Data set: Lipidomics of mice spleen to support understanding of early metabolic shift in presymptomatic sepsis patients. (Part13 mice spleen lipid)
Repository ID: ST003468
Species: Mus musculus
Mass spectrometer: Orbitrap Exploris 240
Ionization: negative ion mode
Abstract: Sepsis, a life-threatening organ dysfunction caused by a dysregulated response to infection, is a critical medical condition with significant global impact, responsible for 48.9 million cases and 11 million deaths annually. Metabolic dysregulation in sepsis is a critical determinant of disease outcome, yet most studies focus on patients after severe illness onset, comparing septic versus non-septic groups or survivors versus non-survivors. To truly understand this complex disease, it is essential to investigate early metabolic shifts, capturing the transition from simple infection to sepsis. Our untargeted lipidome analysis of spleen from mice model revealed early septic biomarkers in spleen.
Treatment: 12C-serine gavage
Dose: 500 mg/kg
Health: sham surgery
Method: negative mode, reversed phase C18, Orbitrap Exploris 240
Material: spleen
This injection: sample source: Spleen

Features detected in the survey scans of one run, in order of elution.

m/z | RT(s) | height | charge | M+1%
299.002 | 467 | 4.0e5 | - | -
229.921 | 467 | 2.3e5 | - | -
219.892 | 467 | 1.1e5 | - | -
205.840 | 468 | 3.7e5 | - | -
215.868 | 468 | 3.5e5 | - | -
261.892 | 468 | 2.6e5 | - | -
257.819 | 468 | 1.8e5 | - | -
263.889 | 468 | 1.8e5 | - | -
708.497 | 468 | 1.3e5 | - | -
221.889 | 468 | 1.2e5 | - | -
252.997 | 469 | 1.5e5 | - | -
722.512 | 469 | 1.1e5 | 1 | 51
219.845 | 469 | 8.0e5 | - | -
221.842 | 469 | 5.1e5 | - | -
852.063 | 469 | 4.1e5 | 1 | 68
843.167 | 470 | 9.0e5 | 1 | 66
862.091 | 470 | 6.1e5 | 1 | 67
872.119 | 470 | 2.6e5 | - | -
761.581 | 471 | 1.6e5 | 1 | 43
932.100 | 471 | 1.2e5 | - | -
939.160 | 471 | 1.2e5 | 1 | 91
869.165 | 472 | 4.8e5 | 1 | 76
947.181 | 472 | 4.0e5 | - | -
1007.149 | 472 | 1.7e5 | 1 | 92
964.549 | 472 | 1.7e5 | 1 | 50
231.918 | 472 | 1.6e5 | - | -
873.116 | 472 | 1.5e5 | 1 | 84
893.155 | 472 | 7.9e5 | 1 | 88
833.189 | 472 | 6.8e5 | 1 | 77
896.562 | 472 | 5.5e5 | 1 | 60
567.088 | 472 | 4.3e5 | 1 | 50
521.082 | 472 | 3.6e5 | 1 | 41
229.874 | 472 | 2.5e5 | - | -
255.822 | 472 | 1.9e5 | - | -
817.159 | 472 | 1.5e5 | 1 | 78
1038.077 | 472 | 1.2e5 | 1 | 78
852.490 | 472 | 1.1e5 | 1 | 56
803.105 | 473 | 3.6e5 | 1 | 78
814.538 | 473 | 3.1e5 | 1 | 55
492.109 | 473 | 2.3e5 | 1 | 29
